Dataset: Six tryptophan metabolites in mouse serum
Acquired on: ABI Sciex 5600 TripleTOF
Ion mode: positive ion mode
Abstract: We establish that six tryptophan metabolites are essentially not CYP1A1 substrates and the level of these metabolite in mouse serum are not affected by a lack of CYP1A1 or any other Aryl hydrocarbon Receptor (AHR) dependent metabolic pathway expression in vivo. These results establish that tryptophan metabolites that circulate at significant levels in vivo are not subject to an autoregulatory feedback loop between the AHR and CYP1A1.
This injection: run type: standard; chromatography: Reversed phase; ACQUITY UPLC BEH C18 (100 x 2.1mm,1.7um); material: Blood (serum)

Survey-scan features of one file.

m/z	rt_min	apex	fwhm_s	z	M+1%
139.9873	8.24	8.8e1	48	-	-
195.0995	8.24	8.6e1	52	-	-
141.9351	8.24	5.8e1	14	-	-
233.0784	8.28	5.1e2	10	-	-
349.1911	8.28	1.4e2	12	-	-
201.0732	8.28	1.2e2	62	-	-
211.1327	8.28	8.6e1	76	-	-
331.1058	8.28	8.3e1	21	-	-
143.1057	8.28	8.2e1	31	-	-
167.1065	8.28	6.0e1	19	-	-
131.9294	8.32	3.7e2	95	-	-
241.8840	8.32	2.9e2	24	-	-
392.2871	8.32	2.2e2	33	-	-
125.9648	8.32	2.0e2	21	-	-
393.2093	8.32	2.0e2	19	-	-
78.9986	8.32	1.5e2	26	-	-
437.2377	8.32	1.4e2	21	-	-
293.8566	8.32	1.4e2	21	-	-
178.1212	8.32	1.3e2	10	-	-
183.9625	8.32	1.3e2	14	-	-
56.0493	8.32	1.2e2	52	-	-
781.5531	8.32	1.2e2	26	-	-
311.1503	8.32	1.2e2	19	-	-
215.0895	8.32	1.2e2	40	-	-
296.8610	8.32	1.0e2	29	-	-
237.1096	8.32	1.0e2	26	-	-
245.1011	8.32	8.3e1	21	-	-
162.0540	8.32	7.6e1	26	-	-
191.1035	8.32	7.3e1	12	-	-
214.9143	8.32	5.8e1	21	-	-
73.5315	8.32	4.3e1	24	-	-
202.2161	8.36	1.2e3	7	-	-
172.9556	8.36	8.4e1	57	-	-
288.9221	8.36	7.7e1	29	-	-
251.1851	8.36	5.4e1	14	-	-
337.1603	8.44	6.6e1	19	-	-
97.9539	8.44	4.5e1	17	-	-
281.1352	8.48	1.8e2	10	-	-
287.1453	8.48	1.1e2	52	-	-
277.1421	8.48	1.1e2	26	-	-
235.1299	8.48	1.1e2	38	-	-
174.9559	8.48	8.3e1	14	-	-
323.1445	8.48	8.2e1	19	-	-
272.8787	8.48	8.2e1	26	-	-
397.1880	8.48	7.5e1	26	-	-
101.0591	8.48	5.9e1	52	-	-
67.5225	8.48	4.9e1	19	-	-
321.1238	8.52	1.2e3	12	-	-
202.0853	8.52	8.1e2	10	-	-
160.0756	8.52	7.1e2	7	-	-
258.8878	8.52	3.1e2	10	-	-
313.1433	8.52	2.6e2	24	-	-
278.8928	8.52	2.6e2	10	-	-
135.9261	8.52	2.2e2	12	-	-
489.3041	8.52	2.0e2	14	-	-
237.1460	8.52	1.8e2	7	-	-
69.9937	8.52	1.7e2	19	-	-
453.3101	8.52	1.6e2	17	-	-
271.1128	8.52	1.5e2	10	-	-
395.2642	8.52	1.3e2	17	-	-
387.2372	8.52	1.3e2	19	-	-
117.9579	8.52	1.1e2	12	-	-
123.0982	8.52	1.0e2	14	-	-
130.1586	8.52	9.5e1	55	-	-
179.1050	8.52	8.6e1	17	-	-
184.9223	8.52	7.0e1	14	-	-
372.1027	8.55	1.7e2	21	-	-
349.1956	8.55	1.3e2	14	-	-
305.1576	8.55	1.3e2	76	-	-
367.2665	8.55	1.2e2	29	-	-
171.0992	8.55	9.5e1	55	-	-
243.8838	8.55	9.4e1	17	-	-
139.0749	8.55	9.0e1	55	-	-
204.0970	8.55	6.5e1	17	-	-
101.9637	8.55	6.2e1	31	-	-
429.2429	8.55	5.3e1	14	-	-
183.0633	8.59	5.4e1	21	-	-
251.1850	8.63	8.5e1	24	-	-
253.0814	8.67	1.2e3	7	-	-
234.0508	8.67	9.1e2	7	-	-
432.2727	8.67	1.9e2	21	-	-
409.2774	8.67	1.6e2	43	-	-
761.5873	8.67	1.4e2	31	-	-
345.1888	8.67	1.3e2	24	-	-
293.1334	8.67	1.2e2	48	-	-
475.2817	8.67	1.0e2	36	-	-
153.1270	8.67	9.9e1	48	-	-
140.9983	8.67	9.5e1	14	-	-
188.0701	8.71	4.8e2	7	-	-
309.2264	8.71	4.0e2	21	-	-
269.1374	8.71	2.4e2	12	-	-
257.2484	8.71	1.7e2	59	-	-
154.9670	8.71	1.6e2	12	-	-
79.0209	8.71	1.5e2	12	-	-
83.9399	8.71	1.3e2	31	-	-
355.1074	8.71	1.1e2	50	-	-
230.8904	8.71	1.1e2	21	-	-
223.0933	8.71	7.3e1	24	-	-
137.0952	8.71	7.1e1	26	-	-
780.5501	8.75	4.4e2	10	-	-
